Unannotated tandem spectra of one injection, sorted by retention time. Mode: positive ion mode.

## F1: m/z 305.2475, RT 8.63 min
105.0680 11 / 152.0679 14 / 196.2117 54 / 236.9952 42 / 266.1509 62 / 289.1577 42 / 299.8820 72 / 305.2497 100

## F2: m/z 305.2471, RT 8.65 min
135.0050 94 / 156.0224 100 / 188.2047 35 / 198.1343 71 / 223.8902 12 / 227.0640 82 / 285.2282 90 / 286.0960 86 / 302.9708 31

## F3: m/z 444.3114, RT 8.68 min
135.0002 80 / 213.1785 100 / 240.1210 46 / 242.9201 53 / 260.9486 63 / 270.9709 73 / 276.2711 75 / 283.2684 88 / 309.9806 47 / 360.4297 49 / 377.2889 49 / 379.3134 51 / 402.3436 46 / 425.1820 78 / 425.3913 49 / 427.2446 49 / 430.2694 73 / 441.5382 54

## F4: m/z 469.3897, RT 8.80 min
204.1406 7 / 223.9409 4 / 226.9471 5 / 248.8875 4 / 271.1481 4 / 280.8353 3 / 307.8680 5 / 351.1950 4 / 352.0757 4 / 382.9933 4 / 390.7047 5 / 403.8344 6 / 405.1913 4 / 428.2823 4 / 456.5605 5 / 467.3526 3 / 467.7615 5 / 469.3853 100

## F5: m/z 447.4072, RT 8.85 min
101.0954 43 / 113.1289 67 / 118.0927 34 / 141.1633 34 / 155.1710 39 / 160.1614 33 / 192.9579 35 / 197.2214 39 / 255.2652 40 / 270.9876 56 / 275.8251 45 / 311.1173 41 / 313.3158 67 / 313.3716 35 / 381.3068 59 / 429.3747 42 / 445.3400 38 / 447.4056 100

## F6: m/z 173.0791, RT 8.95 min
104.0119 10 / 171.0947 11 / 171.1363 7 / 173.0788 100

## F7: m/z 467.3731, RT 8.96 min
199.7876 7 / 266.2056 6 / 267.7340 8 / 270.9873 10 / 273.0717 7 / 303.0607 7 / 338.9799 8 / 373.0063 7 / 390.7909 8 / 401.2984 7 / 428.1625 7 / 451.7293 8 / 463.0768 6 / 465.2679 7 / 465.3262 24 / 465.3730 21 / 465.8198 7 / 467.3698 100

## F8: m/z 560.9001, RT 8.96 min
135.0003 73 / 158.9645 57 / 173.0837 62 / 173.1491 57 / 247.0141 64 / 251.1594 74 / 354.0200 62 / 364.8830 65 / 383.2190 69 / 398.2741 69 / 416.8190 57 / 493.2099 65 / 543.2730 65 / 557.9083 72 / 558.4322 97 / 559.1124 66 / 559.2980 57 / 559.3917 100

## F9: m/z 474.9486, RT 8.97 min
95.0916 45 / 135.0086 40 / 158.0099 28 / 193.1181 38 / 228.0967 28 / 270.9750 62 / 281.0052 27 / 283.1579 37 / 289.1572 32 / 338.9653 100 / 357.6692 36 / 362.9429 27 / 406.9522 32 / 464.4231 36 / 472.3751 33 / 473.2041 63 / 473.2869 31 / 473.3484 64

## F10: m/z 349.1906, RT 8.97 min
121.9013 64 / 135.0049 81 / 143.1342 83 / 242.9295 98 / 261.1319 100 / 287.1471 91 / 308.1856 40 / 313.0225 60 / 323.2206 81 / 347.1967 85

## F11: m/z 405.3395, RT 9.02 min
135.0026 75 / 178.9853 94 / 226.9470 53 / 237.1297 100 / 270.9800 78 / 320.8742 35 / 336.8544 71 / 339.1889 57 / 357.1877 31 / 403.0888 71 / 403.1569 59 / 403.2185 73 / 403.2865 88 / 403.3185 75

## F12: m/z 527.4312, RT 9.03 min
94.8705 14 / 135.0049 15 / 199.1327 10 / 255.0031 8 / 258.2519 9 / 261.9656 13 / 325.2131 12 / 359.0369 9 / 410.9079 11 / 474.4308 12 / 490.2619 11 / 515.3538 10 / 522.2896 9 / 524.2791 20 / 524.4113 12 / 524.9128 11 / 525.2990 18 / 527.4254 100

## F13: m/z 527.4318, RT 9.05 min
287.1472 5 / 295.8971 6 / 310.9837 5 / 320.0049 5 / 354.3048 5 / 424.2922 5 / 427.9486 5 / 471.3667 7 / 489.0862 5 / 494.5104 5 / 518.7254 5 / 522.6855 5 / 524.2930 7 / 524.3431 5 / 524.8491 7 / 525.2864 16 / 525.8253 6 / 527.4280 100

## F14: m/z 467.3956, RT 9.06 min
134.9957 23 / 217.0756 28 / 281.1455 19 / 311.9320 23 / 339.2953 26 / 354.0239 27 / 362.0148 19 / 364.8337 22 / 367.1220 25 / 390.1147 24 / 402.8190 28 / 461.2629 22 / 464.2384 22 / 464.3027 26 / 465.2381 25 / 465.3002 23 / 465.3674 100 / 467.3969 31

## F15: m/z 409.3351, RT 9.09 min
134.0193 39 / 134.9973 100 / 137.1269 30 / 155.9006 31 / 188.1091 40 / 191.0659 36 / 216.2174 32 / 258.0569 37 / 270.9731 65 / 270.9973 49 / 339.2293 30 / 341.2043 45 / 342.0504 29 / 389.2661 29 / 407.1326 40 / 407.1888 41 / 407.2370 37 / 407.3122 33

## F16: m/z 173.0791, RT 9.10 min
103.1327 4 / 107.0417 5 / 126.0117 6 / 139.0611 1 / 158.1026 6 / 171.0944 6 / 173.0778 100

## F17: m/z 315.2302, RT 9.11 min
91.1052 53 / 132.9892 62 / 134.9996 70 / 157.9550 64 / 160.0833 56 / 174.0750 77 / 200.2269 55 / 214.2553 33 / 224.1763 49 / 277.2150 55 / 311.7494 38 / 313.2119 100 / 313.3292 48

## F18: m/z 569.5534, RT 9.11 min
117.0676 57 / 135.0004 39 / 172.9346 55 / 222.1338 39 / 226.9561 42 / 255.0700 39 / 285.2787 79 / 294.9462 64 / 299.1895 52 / 315.3334 49 / 364.0399 46 / 364.2145 38 / 368.9357 37 / 370.9224 39 / 371.2751 49 / 547.6055 57 / 567.3976 100 / 567.9097 50

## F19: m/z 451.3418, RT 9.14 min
134.9995 97 / 192.9551 51 / 203.0133 70 / 207.0858 54 / 214.9697 63 / 218.9300 55 / 245.1154 52 / 256.9585 64 / 271.9747 58 / 312.9489 52 / 316.0053 66 / 364.1463 79 / 392.3430 58 / 396.0772 67 / 412.1599 66 / 412.9037 52 / 431.3399 100 / 448.2712 66

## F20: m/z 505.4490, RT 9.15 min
103.9753 21 / 114.1382 33 / 117.0921 38 / 123.1159 21 / 127.1497 28 / 135.0097 18 / 142.1670 19 / 238.8832 20 / 255.2639 100 / 256.2724 33 / 271.7484 23 / 309.9941 33 / 313.3095 85 / 413.8911 19 / 437.2303 36 / 502.3532 29 / 503.3178 18 / 505.4461 40

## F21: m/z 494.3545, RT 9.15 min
135.0028 31 / 200.1678 27 / 223.0306 29 / 241.0753 25 / 245.1154 26 / 270.9733 27 / 356.0643 31 / 359.0222 32 / 409.0185 27 / 428.0067 32 / 430.9226 24 / 470.2142 26 / 475.3877 33 / 488.4486 36 / 491.1487 29 / 491.9208 26 / 492.2475 26 / 494.3474 100

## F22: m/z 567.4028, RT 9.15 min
150.9752 27 / 209.0351 25 / 256.9298 24 / 270.9746 21 / 289.1678 24 / 298.2712 23 / 315.1569 23 / 369.1500 31 / 411.1182 22 / 483.9987 24 / 498.9199 22 / 499.2489 22 / 505.9147 28 / 555.5143 31 / 562.3745 27 / 565.3414 36 / 565.4050 25 / 567.4009 100

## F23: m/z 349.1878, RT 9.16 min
129.9859 19 / 143.8544 12 / 165.0084 14 / 172.0590 20 / 236.1044 14 / 240.1430 16 / 256.9043 13 / 256.9266 17 / 260.1652 13 / 264.0510 28 / 265.9626 20 / 278.9243 16 / 305.2408 17 / 320.3649 20 / 331.2856 17 / 347.1602 18 / 347.3159 16 / 349.1844 100

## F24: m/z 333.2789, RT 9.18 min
129.9903 35 / 156.9485 37 / 259.0874 32 / 283.1312 40 / 292.2554 32 / 318.8240 55 / 331.1034 59 / 331.2092 33 / 333.2766 100

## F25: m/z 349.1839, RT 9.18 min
141.9936 12 / 160.1386 10 / 190.9888 2 / 218.1737 19 / 241.2172 11 / 263.9957 16 / 266.9791 13 / 289.8990 12 / 304.9241 13 / 305.0006 11 / 347.1264 12 / 347.1598 10 / 347.1968 17 / 347.2487 12 / 349.1813 100

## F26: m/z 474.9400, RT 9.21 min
132.9890 51 / 135.0003 91 / 165.0107 27 / 202.9876 32 / 258.1879 31 / 268.9533 29 / 270.9777 100 / 301.0821 29 / 356.0713 30 / 364.8982 35 / 365.2937 38 / 409.1306 26 / 435.8233 25 / 465.7188 31 / 472.3421 62 / 472.8281 27 / 473.2936 38 / 473.3461 52

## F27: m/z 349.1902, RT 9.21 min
151.1046 96 / 197.1772 82 / 202.1406 12 / 214.9694 65 / 219.0947 67 / 271.9448 100 / 296.9077 59 / 342.0465 33 / 346.4036 31 / 346.8038 82 / 346.9001 12 / 347.3154 33 / 347.6716 43

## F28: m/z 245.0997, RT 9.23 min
160.0608 17 / 184.0614 27 / 226.1385 18 / 243.0843 22 / 243.1502 26 / 245.1029 100

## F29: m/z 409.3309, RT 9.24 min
107.0232 5 / 135.0051 5 / 170.0158 5 / 194.9064 4 / 219.0774 4 / 235.9149 4 / 237.2986 3 / 270.9763 6 / 272.0470 4 / 302.9434 4 / 361.3339 4 / 364.8950 3 / 365.9641 3 / 394.3997 6 / 399.9088 4 / 406.8720 7 / 407.2057 5 / 409.3288 100

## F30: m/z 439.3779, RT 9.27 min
149.1371 9 / 149.8916 8 / 221.9681 13 / 226.1058 11 / 240.2451 13 / 245.0565 8 / 314.8006 11 / 330.8769 8 / 351.3934 17 / 356.0122 8 / 372.1698 9 / 381.3017 11 / 404.2432 15 / 428.5138 6 / 436.2983 6 / 437.2325 42 / 437.3216 13 / 439.3776 100

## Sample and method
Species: Homo sapiens
Mass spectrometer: maXis
Clinical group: healthy
Material: skin swab
Method: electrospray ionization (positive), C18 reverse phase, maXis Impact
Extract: ethanol-water (1:1)
Project: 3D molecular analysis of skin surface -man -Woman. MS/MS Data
